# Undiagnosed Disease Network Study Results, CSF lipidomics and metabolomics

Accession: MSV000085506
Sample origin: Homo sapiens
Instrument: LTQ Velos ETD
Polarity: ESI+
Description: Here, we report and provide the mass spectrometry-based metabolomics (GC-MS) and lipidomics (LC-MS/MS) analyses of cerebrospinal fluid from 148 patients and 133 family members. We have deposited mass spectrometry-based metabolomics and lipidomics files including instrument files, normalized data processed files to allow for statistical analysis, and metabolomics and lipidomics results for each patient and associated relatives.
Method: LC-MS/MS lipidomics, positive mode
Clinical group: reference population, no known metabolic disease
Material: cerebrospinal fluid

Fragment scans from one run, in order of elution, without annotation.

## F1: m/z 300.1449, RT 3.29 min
Mass = 283.147 282.085 268.329 269.215 241.191 240.172 272.274 212.268 258.200 264.253 254.202 257.221 256.176 172.043 265.260 237.209 223.179 169.164 200.137 255.241 215.124 111.094 270.254 243.148 242.227 253.186 198.245 229.152
RelativeIntensity = 1000 513 334 307 128 102 100 97 97 96 76 65 64 57 49 45 45 44 38 36 35 32 28 27 27 26 24 23

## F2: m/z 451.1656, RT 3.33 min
Mass = 395.064 387.142 433.106 331.092 433.791 377.137 391.143
RelativeIntensity = 1000 511 446 43 27 26 21

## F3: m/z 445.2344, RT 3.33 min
Mass = 313.161 181.084 316.183 133.086 237.148 300.145 253.140 123.042 341.020 197.078 128.953 166.094 287.192 90.003 121.919 223.877
RelativeIntensity = 1000 978 825 755 699 572 555 524 516 477 473 441 356 334 330 313

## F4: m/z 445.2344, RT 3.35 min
Mass = 428.300 427.237 429.089 385.127 387.258 363.133 313.237 255.182 413.258 409.220 295.143 400.906 237.222 315.145 383.212 341.272 386.030 329.176 403.307 426.274 327.328 369.289 357.208 436.764 195.124 197.174 271.164 239.162
RelativeIntensity = 1000 526 344 190 160 106 98 88 83 73 70 69 66 57 55 50 49 47 46 45 44 41 40 40 40 39 34 34

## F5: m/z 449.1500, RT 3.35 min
Mass = 393.087 337.024 260.993 269.130 353.188 371.196 181.062
RelativeIntensity = 1000 384 144 48 38 34 20

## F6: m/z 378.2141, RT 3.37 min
Mass = 206.155 99.044 131.070 97.065 128.954 101.059 117.010 270.265 367.210 235.936 128.042 264.974 131.923
RelativeIntensity = 1000 646 637 585 567 504 462 413 388 357 347 333 326

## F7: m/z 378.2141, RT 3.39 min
Mass = 360.281 361.155 343.226 318.175 99.006 113.089 320.192 317.181 248.198 336.124 319.036 141.022 101.062 301.206 156.967 315.104 292.831 342.254 302.256 115.102 333.370 334.278 111.032 304.167 335.389 137.009 321.084 340.156
RelativeIntensity = 1000 826 546 329 254 200 191 185 177 175 171 168 161 154 143 138 129 117 117 110 109 103 102 99 99 96 96 93

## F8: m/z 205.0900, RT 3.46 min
Mass = 187.156 149.165 163.170 161.149 147.129 135.123 188.116 93.019 109.150 133.147 173.141 95.093 121.145 97.122 175.205 137.126 115.156 105.066 58.923 83.082
RelativeIntensity = 1000 938 364 296 224 212 178 160 112 110 89 72 70 59 51 40 38 33 32 21

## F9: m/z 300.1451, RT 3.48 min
Mass = 300.141 283.125 282.202 268.144 254.250 258.253 241.207 257.230 223.207 239.213 264.076 265.087 271.952 280.845 256.133 242.175 215.093 269.181 171.998 244.201 230.098 229.118 169.123 221.954 170.099 262.070 237.147 243.084
RelativeIntensity = 1000 289 172 57 50 25 21 19 18 18 16 16 14 14 13 13 12 11 11 11 11 10 10 9 9 9 8 8

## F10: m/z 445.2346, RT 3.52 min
Mass = 428.277 427.145 429.173 387.222 385.165 389.056 295.116 398.960 413.308 363.184 436.840 409.243 313.143 400.986 253.111 240.901 325.161 329.222 315.165 223.011 300.338 345.129 255.123 333.051 197.252 370.223 369.124 357.206
RelativeIntensity = 1000 689 248 130 107 74 59 55 50 48 44 42 40 39 36 36 35 33 30 30 29 28 28 27 26 26 25 24

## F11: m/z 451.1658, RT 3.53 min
Mass = 395.085 387.121 433.108 451.165 331.108 377.076
RelativeIntensity = 1000 541 467 51 43 22

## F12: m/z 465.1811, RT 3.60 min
Mass = 433.174 409.119 387.199 331.128 377.189 433.854 447.362
RelativeIntensity = 1000 670 628 41 31 31 22

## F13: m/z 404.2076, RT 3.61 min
Mass = 387.193 386.287 369.309 327.182 346.253 341.124 361.190 372.245 343.087 330.325 345.104 344.134 323.219 319.170 267.264 362.288 373.230 123.143 329.271 283.210 347.157 395.197 113.128 348.206 285.213 271.225 359.292 169.158
RelativeIntensity = 1000 181 110 69 69 69 68 53 52 49 49 40 36 33 33 33 31 29 29 28 28 28 28 25 25 25 25 24

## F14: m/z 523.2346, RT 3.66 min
Mass = 465.169 463.100 505.309 506.155 435.111 504.547 487.169 479.004 464.100 514.753 485.025 385.278 517.336 363.003 321.314 295.037 364.892 451.305 361.191 390.840 211.204 323.077 467.134 447.146 445.169 153.196 337.101 279.290
RelativeIntensity = 1000 273 223 149 54 50 48 44 43 42 41 40 36 34 33 33 31 29 29 29 28 25 25 25 25 24 23 22

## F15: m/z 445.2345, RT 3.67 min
Mass = 428.355 427.305 429.131 385.082 387.209 357.201 371.186 313.182 315.165 255.054
RelativeIntensity = 1000 237 96 45 42 39 35 35 25 23

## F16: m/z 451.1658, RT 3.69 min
Mass = 395.108 387.175 433.139 331.131 377.089
RelativeIntensity = 1000 539 467 44 21

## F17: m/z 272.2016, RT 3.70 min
Mass = 255.115 210.158 166.145 212.205 215.156 237.184 184.219 134.107 230.169 211.143 244.167 121.088 253.071
RelativeIntensity = 1000 78 60 37 34 30 30 26 26 25 21 21 20

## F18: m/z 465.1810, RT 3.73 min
Mass = 433.124 387.155 409.086 331.084 377.049 433.776 408.236
RelativeIntensity = 1000 642 390 39 25 25 23

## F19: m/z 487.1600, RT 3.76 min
Mass = 487.155 431.087 469.209 439.889 405.227 429.023 481.978 427.157 406.285 468.245 455.232 470.261 407.395 347.259 430.075 481.167 426.323
RelativeIntensity = 1000 46 29 21 20 10 9 9 9 8 7 7 6 6 6 5 5

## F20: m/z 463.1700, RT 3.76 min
Mass = 407.103 463.169 351.040 275.009
RelativeIntensity = 1000 545 177 145

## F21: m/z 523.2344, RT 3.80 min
Mass = 465.195 505.369 463.132 506.351 421.405 425.020 381.806 491.349 514.512 293.176
RelativeIntensity = 1000 155 96 58 43 33 30 26 24 20

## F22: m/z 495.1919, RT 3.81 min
Mass = 439.130 369.180 195.030
RelativeIntensity = 1000 114 27

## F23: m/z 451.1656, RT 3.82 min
Mass = 395.064 387.179 433.101 331.171 395.683
RelativeIntensity = 1000 515 443 39 21

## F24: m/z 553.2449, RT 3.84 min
Mass = 495.177 535.335 493.184 495.841 465.192 509.214 479.110 544.196
RelativeIntensity = 1000 92 47 36 33 28 22 20

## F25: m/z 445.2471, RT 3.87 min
Mass = 428.307 427.140 429.240 387.121 403.183 357.266 399.047 401.117 409.209 315.135 385.265 436.136 389.227 437.056 316.229 371.214 404.240 369.293 122.970 292.105 194.945 285.114 355.285 224.165 255.102 341.194 299.298 331.247
RelativeIntensity = 1000 867 288 175 119 117 111 104 93 92 79 73 65 58 54 54 52 51 50 49 46 45 45 44 43 39 39 37

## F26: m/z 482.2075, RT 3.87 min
Mass = 133.086 230.096 386.212 402.171 482.207 465.181 401.194 286.155 121.066 426.115 247.207 433.150 197.058 331.131 464.167 404.216 408.106 432.170 282.227 400.402 136.050 283.824 140.965 239.795
RelativeIntensity = 1000 961 868 566 482 458 409 382 374 370 362 343 336 301 291 283 283 231 202 198 194 193 191 179

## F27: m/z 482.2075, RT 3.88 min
Mass = 465.169 464.401 440.154 463.301 426.090 425.190 422.285 450.066 419.006 404.260 439.378 421.456 409.139 424.370 473.269 447.300 423.248 401.226 397.032
RelativeIntensity = 1000 220 177 60 46 45 44 43 36 36 33 30 29 27 27 25 24 24 21

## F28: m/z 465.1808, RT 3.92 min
Mass = 433.134 387.196 409.086 331.120 433.769 377.108
RelativeIntensity = 1000 635 452 42 25 24

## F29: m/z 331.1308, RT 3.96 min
Mass = 275.069 175.015 231.062 313.202 83.115 227.042 181.024 285.232 314.227 271.257 253.104 243.112 301.206
RelativeIntensity = 1000 679 420 187 115 86 62 34 32 30 25 24 21

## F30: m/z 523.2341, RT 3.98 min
Mass = 465.169 506.219 463.236 505.400 517.294 466.333 133.085 435.362 487.218 337.267 481.222 514.664 369.449
RelativeIntensity = 1000 185 138 102 58 45 38 37 26 23 22 21 20

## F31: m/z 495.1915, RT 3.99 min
Mass = 439.091 369.146 439.780 195.018
RelativeIntensity = 1000 101 44 31

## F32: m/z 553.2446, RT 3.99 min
Mass = 495.191 439.134 273.035 395.848 195.044 430.734 234.017 95.992
RelativeIntensity = 1000 343 130 117 114 113 109 106

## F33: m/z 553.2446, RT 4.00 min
Mass = 495.141 493.168 535.243 544.710 534.612 466.074 465.123 494.204 509.075 423.107 495.947 536.327 479.389 521.274 543.722
RelativeIntensity = 1000 117 110 66 46 43 40 39 34 31 27 25 25 21 20

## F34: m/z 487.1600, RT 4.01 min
Mass = 244.210 439.891 469.268 406.259 482.028 405.279 407.248 431.105 427.163 478.734
RelativeIntensity = 1000 139 126 86 82 69 61 56 50 43

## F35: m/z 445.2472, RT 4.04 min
Mass = 428.265 427.283 429.147 385.188 436.871 387.096 371.385
RelativeIntensity = 1000 494 103 45 28 23 23

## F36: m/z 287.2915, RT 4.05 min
Mass = 147.080 128.073 104.103 269.186 159.204
RelativeIntensity = 1000 108 101 75 36

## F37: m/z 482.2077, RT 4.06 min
Mass = 465.219 464.508 440.010 425.272 426.195 463.323 422.367
RelativeIntensity = 1000 145 52 29 28 22 21

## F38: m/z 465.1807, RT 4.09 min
Mass = 433.100 387.145 409.051 331.119 377.036
RelativeIntensity = 1000 620 415 39 28

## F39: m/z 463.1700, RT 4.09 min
Mass = 407.103 463.167 351.040 275.009
RelativeIntensity = 1000 326 206 137

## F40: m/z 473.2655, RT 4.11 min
Mass = 467.419 425.408 455.279 409.237 413.242 456.309 415.307 461.906 417.286 427.333 468.140 360.258 410.143 385.302 269.060 359.109 361.196 437.091 399.235 373.286 454.384 419.448 429.249 329.217 255.194 341.199
RelativeIntensity = 1000 271 167 108 65 60 53 44 42 41 40 38 37 34 34 32 30 28 27 25 25 24 22 21 21 20

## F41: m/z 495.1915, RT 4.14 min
Mass = 439.124 495.187 369.193 439.857 195.019
RelativeIntensity = 1000 157 101 30 30

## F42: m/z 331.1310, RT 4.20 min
Mass = 275.040 175.009 231.022 83.064 227.024 313.133 181.007 101.021 301.113 271.229
RelativeIntensity = 1000 725 449 111 94 89 66 45 22 22

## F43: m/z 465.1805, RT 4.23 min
Mass = 433.169 387.199 409.127 331.170 377.113
RelativeIntensity = 1000 610 587 41 28

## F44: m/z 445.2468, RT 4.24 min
Mass = 427.226 429.103 428.427 385.218 409.271 399.448 255.063 303.258 435.341 138.981 304.249 307.169 387.125 289.303 341.261 315.220 361.224 383.381 177.218 401.246 314.336 317.128 333.054 225.052 267.319 287.248 371.088 319.375
RelativeIntensity = 1000 937 453 243 227 181 172 158 147 144 136 127 120 117 109 109 107 95 82 79 79 74 72 67 66 61 58 57

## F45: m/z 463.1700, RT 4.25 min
Mass = 407.103 463.166 351.040 275.009
RelativeIntensity = 1000 312 164 98

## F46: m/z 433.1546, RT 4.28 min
Mass = 377.047 321.008 347.023 388.166 387.198
RelativeIntensity = 1000 162 38 34 22

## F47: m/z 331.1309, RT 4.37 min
Mass = 275.056 174.990 231.063 83.046 227.004 180.977 313.138 101.031 301.135
RelativeIntensity = 1000 690 398 92 87 59 50 45 29

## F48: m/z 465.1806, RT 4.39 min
Mass = 433.155 387.183 409.158 331.165 433.764 377.096 408.270
RelativeIntensity = 1000 649 270 42 29 26 26

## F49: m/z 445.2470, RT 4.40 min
Mass = 427.308 429.149 428.251 433.907 333.054 385.032 224.018 283.247 330.090 141.138 399.212 438.087 204.233 199.037 276.316 137.012 415.950 327.323 345.149 400.845 409.355 318.858 415.059 255.249 371.385 360.429 331.275 123.124
RelativeIntensity = 1000 698 685 629 352 317 284 245 233 217 209 189 151 140 140 131 120 110 108 108 107 105 96 92 86 83 77 57

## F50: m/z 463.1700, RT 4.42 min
Mass = 407.103 463.166 351.040 275.009
RelativeIntensity = 1000 267 176 86

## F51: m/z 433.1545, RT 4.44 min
Mass = 377.053 321.031 347.083 388.190 387.179 147.012 377.689
RelativeIntensity = 1000 252 61 43 30 27 24
